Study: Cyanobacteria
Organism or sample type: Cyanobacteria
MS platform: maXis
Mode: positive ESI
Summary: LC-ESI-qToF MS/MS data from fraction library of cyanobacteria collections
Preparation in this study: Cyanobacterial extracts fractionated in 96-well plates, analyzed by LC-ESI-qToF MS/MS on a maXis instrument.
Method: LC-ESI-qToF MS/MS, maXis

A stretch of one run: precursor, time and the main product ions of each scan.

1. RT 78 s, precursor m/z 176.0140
81.090 (8)
97.995 (49)
98.989 (7)
99.984 (9)
101.002 (26)
106.999 (55)
107.964 (7)
116.004 (46)
125.009 (7)
137.001 (100)
139.008 (7)
140.011 (8)
145.022 (8)
146.005 (62)

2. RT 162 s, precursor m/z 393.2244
134.944 (70)
194.081 (78)
198.206 (68)
216.983 (70)
218.884 (66)
275.095 (63)
295.890 (68)
302.725 (69)
313.170 (100)
319.122 (65)
320.261 (66)
321.241 (73)
339.056 (66)
352.063 (73)

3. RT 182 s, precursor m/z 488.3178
227.125 (3)
255.120 (100)
256.124 (16)
257.128 (2)
413.267 (2)
470.284 (2)

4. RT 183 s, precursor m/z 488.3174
127.037 (3)
137.062 (3)
141.050 (3)
161.140 (3)
223.094 (3)
255.121 (100)
256.124 (10)
257.130 (4)
259.144 (3)
337.153 (3)
391.277 (2)
413.273 (5)
426.206 (3)
470.278 (3)

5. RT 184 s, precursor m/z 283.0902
97.062 (8)
121.069 (9)
153.091 (8)
172.038 (8)
187.064 (8)
193.086 (11)
215.018 (8)
225.111 (28)
226.109 (8)
237.076 (9)
239.091 (46)
240.985 (14)
248.251 (8)
281.137 (100)

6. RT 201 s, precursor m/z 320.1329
109.008 (12)
121.078 (11)
140.998 (12)
143.083 (11)
157.113 (12)
162.973 (100)
180.983 (31)
181.987 (12)
240.989 (55)
242.107 (16)
243.105 (11)
260.122 (20)
280.140 (14)
318.138 (21)

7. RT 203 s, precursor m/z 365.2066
99.046 (18)
165.050 (41)
166.054 (14)
205.089 (30)
207.100 (100)
231.101 (14)
245.117 (26)
246.120 (18)
261.145 (30)
277.103 (23)
283.150 (24)
317.137 (25)
319.149 (23)
363.178 (29)

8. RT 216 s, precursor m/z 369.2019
151.046 (26)
170.935 (25)
183.028 (26)
189.015 (25)
191.070 (45)
257.179 (26)
265.141 (100)
267.135 (66)
286.318 (28)
292.974 (26)
307.082 (29)
310.148 (38)
317.985 (28)
327.153 (26)

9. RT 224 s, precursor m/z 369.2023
101.003 (19)
125.132 (20)
189.092 (21)
207.099 (65)
207.142 (20)
230.092 (19)
251.121 (35)
268.264 (22)
269.136 (20)
275.128 (21)
293.207 (30)
325.139 (100)
333.201 (19)
367.205 (35)

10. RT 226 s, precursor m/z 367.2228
193.120 (9)
201.111 (8)
207.098 (17)
221.114 (9)
223.085 (8)
228.062 (8)
237.076 (7)
251.124 (11)
283.098 (8)
289.184 (8)
331.196 (8)
333.205 (15)
365.131 (14)
365.193 (100)

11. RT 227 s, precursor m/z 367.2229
179.100 (14)
185.082 (11)
193.119 (16)
205.112 (11)
207.099 (28)
220.117 (11)
229.097 (10)
237.078 (13)
279.118 (14)
295.155 (11)
303.147 (14)
333.203 (15)
365.194 (100)
365.368 (13)

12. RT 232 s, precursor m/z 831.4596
213.049 (8)
217.121 (7)
397.295 (9)
401.231 (7)
417.221 (12)
431.878 (11)
437.194 (100)
438.194 (41)
439.191 (8)
528.767 (8)
655.262 (7)
693.105 (7)
714.296 (7)
738.989 (7)

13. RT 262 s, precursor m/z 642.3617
295.076 (6)
327.191 (6)
328.225 (29)
329.172 (7)
329.234 (8)
330.198 (6)
331.191 (7)
332.193 (5)
333.181 (5)
337.106 (100)
338.111 (29)
375.148 (5)
454.195 (5)
547.339 (6)

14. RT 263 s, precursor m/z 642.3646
180.121 (5)
286.146 (5)
327.135 (5)
328.225 (29)
329.231 (11)
331.192 (6)
337.104 (100)
338.108 (20)
338.942 (5)
339.105 (7)
342.878 (5)
369.106 (6)
403.220 (5)
522.517 (5)

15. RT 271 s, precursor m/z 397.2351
152.043 (40)
217.165 (41)
265.138 (63)
280.099 (52)
306.082 (54)
307.159 (42)
309.052 (41)
310.179 (54)
317.017 (45)
326.908 (45)
339.108 (70)
340.120 (88)
355.147 (66)
367.107 (100)

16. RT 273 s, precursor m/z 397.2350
229.046 (35)
271.198 (38)
283.161 (36)
304.076 (39)
309.220 (37)
318.216 (35)
319.104 (35)
336.978 (40)
338.053 (38)
338.115 (38)
340.122 (47)
367.105 (100)
368.114 (40)
395.184 (38)

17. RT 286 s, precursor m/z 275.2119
107.087 (70)
119.084 (61)
123.121 (54)
135.080 (69)
143.081 (72)
145.102 (54)
147.119 (99)
160.123 (46)
161.136 (73)
183.116 (45)
187.112 (50)
195.957 (46)
257.196 (100)
273.205 (66)

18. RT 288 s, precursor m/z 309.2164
121.061 (27)
149.093 (22)
165.053 (12)
166.051 (14)
166.091 (10)
194.131 (23)
196.178 (10)
207.098 (13)
233.180 (10)
235.131 (100)
236.128 (14)
237.155 (17)
241.119 (10)
247.051 (10)

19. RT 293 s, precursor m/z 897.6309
211.064 (86)
229.073 (46)
230.079 (17)
307.158 (76)
325.168 (64)
326.172 (36)
331.185 (18)
343.180 (24)
383.176 (35)
479.268 (37)
480.270 (19)
611.385 (100)
612.386 (37)
613.388 (15)

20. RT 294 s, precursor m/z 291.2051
71.944 (28)
105.074 (30)
106.008 (30)
113.066 (38)
133.101 (30)
137.914 (34)
149.098 (38)
187.154 (28)
229.071 (43)
233.093 (28)
235.171 (36)
268.122 (29)
275.200 (100)
285.157 (31)

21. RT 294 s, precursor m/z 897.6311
199.063 (11)
211.063 (83)
225.079 (11)
229.076 (32)
307.158 (72)
308.157 (11)
325.168 (71)
343.177 (21)
383.173 (23)
479.266 (22)
480.272 (13)
611.380 (100)
612.383 (28)
615.359 (10)

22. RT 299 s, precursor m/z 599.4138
145.099 (8)
149.094 (12)
150.098 (9)
207.098 (59)
208.101 (28)
291.192 (39)
292.198 (12)
309.204 (100)
310.206 (93)
310.253 (9)
311.182 (13)
311.207 (30)
313.174 (59)
333.206 (10)

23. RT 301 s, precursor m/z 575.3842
121.100 (3)
152.078 (3)
207.101 (9)
266.122 (3)
275.195 (3)
291.119 (4)
291.194 (100)
292.195 (15)
293.225 (4)
307.157 (3)
309.203 (21)
325.171 (3)
335.179 (3)
459.265 (3)

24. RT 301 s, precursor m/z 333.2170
133.061 (18)
206.127 (24)
207.099 (100)
217.077 (14)
229.079 (45)
246.158 (37)
247.131 (19)
248.133 (19)
257.183 (12)
287.160 (39)
288.167 (25)
313.174 (21)
315.193 (17)
331.183 (14)

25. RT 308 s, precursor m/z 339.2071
149.135 (30)
167.042 (31)
178.083 (30)
188.119 (30)
211.099 (36)
243.048 (32)
258.278 (38)
298.081 (33)
309.154 (35)
309.290 (29)
309.836 (29)
335.149 (27)
337.105 (100)
337.231 (47)

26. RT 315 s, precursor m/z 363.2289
127.082 (53)
183.031 (71)
191.070 (37)
193.092 (36)
231.074 (39)
245.166 (43)
286.307 (56)
307.160 (75)
308.153 (50)
323.130 (100)
325.167 (51)
340.876 (44)
361.199 (70)
361.228 (69)

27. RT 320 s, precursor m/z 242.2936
139.041 (67)
144.065 (74)
162.976 (75)
163.974 (56)
168.067 (64)
168.819 (60)
180.064 (59)
183.035 (100)
183.152 (58)
205.201 (57)
213.110 (74)
217.112 (78)
223.162 (57)
230.977 (56)

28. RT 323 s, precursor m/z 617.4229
175.108 (15)
179.064 (26)
189.049 (13)
201.050 (28)
291.188 (10)
309.202 (25)
313.172 (15)
331.186 (100)
332.189 (17)
333.201 (14)
334.204 (14)
349.166 (12)
351.211 (14)
363.212 (17)

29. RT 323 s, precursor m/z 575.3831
121.102 (11)
179.068 (10)
184.144 (10)
216.151 (11)
242.287 (11)
263.214 (13)
269.212 (9)
291.192 (100)
292.198 (14)
305.122 (9)
307.167 (14)
309.202 (34)
361.184 (11)
378.680 (11)

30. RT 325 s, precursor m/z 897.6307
169.018 (18)
183.034 (65)
201.043 (26)
289.145 (19)
307.157 (100)
325.167 (55)
326.171 (26)
327.110 (17)
451.237 (64)
452.239 (20)
575.364 (62)
593.378 (28)
594.377 (15)
611.384 (40)

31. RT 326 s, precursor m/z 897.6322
165.021 (19)
183.032 (78)
201.043 (58)
307.158 (100)
325.166 (65)
326.169 (16)
327.109 (18)
343.174 (23)
451.237 (61)
575.356 (39)
593.374 (20)
594.366 (17)
611.382 (21)
612.384 (26)

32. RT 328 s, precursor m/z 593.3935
179.068 (60)
180.077 (6)
183.030 (7)
279.193 (10)
291.203 (4)
307.157 (4)
309.203 (100)
310.206 (17)
311.209 (5)
323.135 (4)
325.167 (8)
326.167 (8)
338.191 (4)
451.233 (5)

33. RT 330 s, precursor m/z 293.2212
136.990 (10)
137.135 (11)
149.134 (13)
150.138 (10)
160.128 (22)
183.035 (11)
193.128 (10)
251.040 (11)
257.191 (12)
273.217 (13)
275.200 (28)
275.240 (10)
290.845 (10)
291.193 (100)

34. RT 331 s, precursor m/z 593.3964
132.995 (9)
179.066 (57)
191.145 (8)
195.100 (8)
221.122 (8)
227.128 (9)
235.127 (8)
258.281 (14)
277.122 (8)
291.196 (10)
307.168 (8)
309.204 (100)
310.205 (17)
321.248 (10)

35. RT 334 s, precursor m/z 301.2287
117.070 (83)
121.110 (46)
131.085 (49)
133.100 (51)
143.087 (84)
145.101 (69)
157.099 (49)
169.098 (59)
171.115 (57)
173.130 (56)
185.132 (62)
193.121 (55)
198.142 (45)
299.199 (100)

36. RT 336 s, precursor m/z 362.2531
109.067 (62)
116.987 (100)
151.093 (81)
171.115 (73)
177.097 (92)
206.100 (80)
239.093 (84)
244.172 (70)
263.324 (83)
272.175 (66)
297.062 (64)
299.233 (75)
339.378 (95)
345.166 (89)

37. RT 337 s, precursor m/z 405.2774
111.050 (40)
133.066 (32)
158.962 (34)
214.163 (34)
232.832 (30)
242.992 (36)
251.166 (37)
293.144 (40)
300.174 (31)
318.084 (39)
339.195 (31)
349.178 (34)
357.208 (32)
403.237 (100)

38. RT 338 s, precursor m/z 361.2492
119.080 (40)
133.101 (44)
159.042 (38)
167.070 (40)
188.075 (38)
188.152 (41)
194.086 (35)
231.132 (40)
269.058 (40)
281.259 (44)
299.161 (36)
315.191 (36)
345.211 (37)
359.220 (100)

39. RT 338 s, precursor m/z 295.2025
95.065 (8)
96.080 (8)
119.084 (8)
137.060 (25)
167.013 (8)
183.100 (8)
185.088 (8)
187.083 (8)
205.136 (8)
248.116 (8)
249.147 (100)
250.152 (24)
257.254 (9)
293.209 (73)

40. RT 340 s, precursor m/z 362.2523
127.069 (55)
146.066 (52)
152.046 (61)
156.097 (82)
167.080 (63)
167.111 (53)
168.111 (56)
211.086 (58)
258.892 (56)
262.088 (53)
267.207 (57)
271.135 (58)
332.375 (52)
360.214 (100)

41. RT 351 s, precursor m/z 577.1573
128.045 (16)
149.023 (100)
150.026 (31)
175.042 (16)
193.050 (74)
231.134 (15)
237.087 (19)
275.091 (15)
307.832 (16)
341.063 (23)
385.095 (18)
455.145 (18)
459.316 (16)
495.307 (16)

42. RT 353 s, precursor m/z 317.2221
117.070 (73)
123.077 (47)
131.084 (59)
143.085 (48)
155.085 (53)
183.113 (64)
203.179 (32)
205.158 (39)
217.121 (42)
223.168 (100)
283.211 (39)
301.214 (68)
315.191 (70)
315.225 (42)

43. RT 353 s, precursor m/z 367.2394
105.074 (9)
147.115 (8)
167.991 (9)
190.007 (8)
199.018 (15)
208.019 (9)
291.190 (15)
293.208 (10)
309.208 (8)
317.050 (18)
326.054 (15)
349.223 (11)
365.138 (100)
365.204 (17)

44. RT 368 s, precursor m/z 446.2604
97.062 (72)
164.084 (73)
165.052 (90)
223.064 (90)
279.177 (72)
303.133 (76)
318.145 (78)
344.076 (75)
357.167 (84)
381.180 (76)
390.273 (87)
412.254 (75)
430.019 (76)
443.246 (100)

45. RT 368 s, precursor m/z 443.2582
165.023 (55)
189.136 (76)
214.924 (59)
217.056 (49)
261.071 (61)
274.211 (57)
307.040 (48)
313.099 (47)
326.189 (67)
375.193 (100)
376.171 (55)
400.770 (52)
435.363 (66)
441.261 (81)

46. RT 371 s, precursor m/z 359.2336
150.065 (24)
161.132 (9)
175.111 (12)
179.068 (16)
190.098 (15)
215.141 (69)
231.100 (100)
232.103 (14)
283.204 (9)
301.220 (11)
318.242 (10)
341.207 (34)
342.214 (19)
343.209 (9)

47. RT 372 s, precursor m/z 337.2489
119.087 (12)
149.094 (100)
150.099 (12)
166.099 (12)
167.101 (12)
194.125 (35)
205.083 (16)
223.128 (15)
235.132 (17)
249.144 (12)
283.138 (19)
319.223 (50)
320.230 (12)
335.163 (12)

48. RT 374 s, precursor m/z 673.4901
149.088 (6)
191.067 (21)
231.097 (5)
319.220 (5)
337.234 (49)
338.241 (8)
341.206 (6)
342.205 (4)
343.151 (6)
357.169 (7)
359.218 (100)
360.223 (22)
361.231 (12)
375.178 (5)

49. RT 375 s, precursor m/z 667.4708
223.097 (12)
239.094 (100)
240.096 (18)
257.107 (59)
258.106 (13)
275.116 (31)
276.127 (14)
335.188 (70)
336.190 (39)
353.200 (91)
354.202 (28)
371.213 (31)
439.235 (30)
535.332 (25)

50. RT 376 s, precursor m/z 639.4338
137.132 (62)
147.119 (59)
167.070 (59)
173.128 (58)
195.144 (73)
255.201 (59)
281.069 (66)
293.161 (82)
295.199 (75)
301.144 (61)
357.163 (59)
361.231 (100)
361.316 (80)
508.818 (61)

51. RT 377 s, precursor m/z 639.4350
149.094 (46)
165.167 (47)
215.094 (46)
227.098 (50)
249.155 (49)
257.116 (58)
277.149 (51)
325.202 (45)
328.196 (98)
336.187 (47)
353.189 (54)
359.216 (100)
489.117 (50)
553.304 (70)

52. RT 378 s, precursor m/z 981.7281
239.094 (100)
257.105 (68)
275.120 (16)
335.186 (97)
353.201 (39)
354.208 (22)
371.213 (24)
439.236 (22)
535.332 (45)
536.335 (17)
631.422 (18)
667.445 (54)
668.444 (52)
673.462 (15)

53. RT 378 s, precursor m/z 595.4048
139.008 (30)
140.078 (30)
195.178 (31)
217.059 (33)
257.104 (100)
273.223 (35)
278.227 (38)
279.230 (42)
281.092 (33)
301.141 (30)
335.189 (35)
353.200 (58)
377.340 (31)
380.122 (31)

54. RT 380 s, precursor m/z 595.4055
165.131 (40)
169.124 (47)
182.092 (42)
278.210 (39)
279.232 (62)
289.259 (40)
311.109 (40)
319.225 (88)
320.230 (48)
322.311 (40)
335.186 (100)
350.127 (40)
385.241 (40)
509.278 (60)

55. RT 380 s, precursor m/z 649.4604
149.090 (5)
150.098 (4)
227.090 (4)
235.131 (48)
236.134 (8)
239.097 (4)
332.230 (3)
335.190 (11)
337.236 (100)
338.237 (26)
339.243 (4)
353.201 (5)
535.338 (5)
647.393 (3)

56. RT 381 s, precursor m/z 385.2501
176.020 (35)
177.052 (100)
178.056 (55)
218.126 (77)
235.143 (42)
239.103 (33)
240.140 (33)
243.188 (38)
247.052 (37)
258.168 (36)
298.171 (33)
337.233 (34)
372.217 (38)
383.219 (62)

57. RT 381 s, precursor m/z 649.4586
177.122 (6)
235.131 (33)
236.136 (5)
319.224 (9)
335.189 (15)
336.188 (7)
337.098 (6)
337.235 (100)
338.238 (12)
353.202 (13)
354.202 (6)
535.344 (5)
631.417 (5)
649.455 (5)

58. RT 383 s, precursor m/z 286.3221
125.138 (65)
127.150 (61)
151.146 (53)
189.162 (61)
201.159 (55)
217.083 (54)
225.182 (54)
238.149 (62)
263.120 (64)
268.217 (72)
268.301 (100)
271.764 (57)
284.297 (62)
284.339 (72)

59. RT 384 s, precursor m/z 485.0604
188.050 (12)
211.070 (8)
327.715 (9)
330.209 (10)
345.105 (10)
357.178 (12)
447.067 (100)
447.977 (10)
448.072 (25)
449.062 (49)
450.068 (18)
451.061 (18)
483.043 (30)
483.321 (13)

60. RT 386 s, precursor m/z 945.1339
389.110 (6)
425.083 (7)
447.069 (100)
448.064 (16)
449.065 (49)
450.064 (14)
451.060 (8)
483.044 (94)
484.045 (22)
485.041 (87)
486.042 (27)
487.039 (37)
488.035 (7)
489.034 (6)
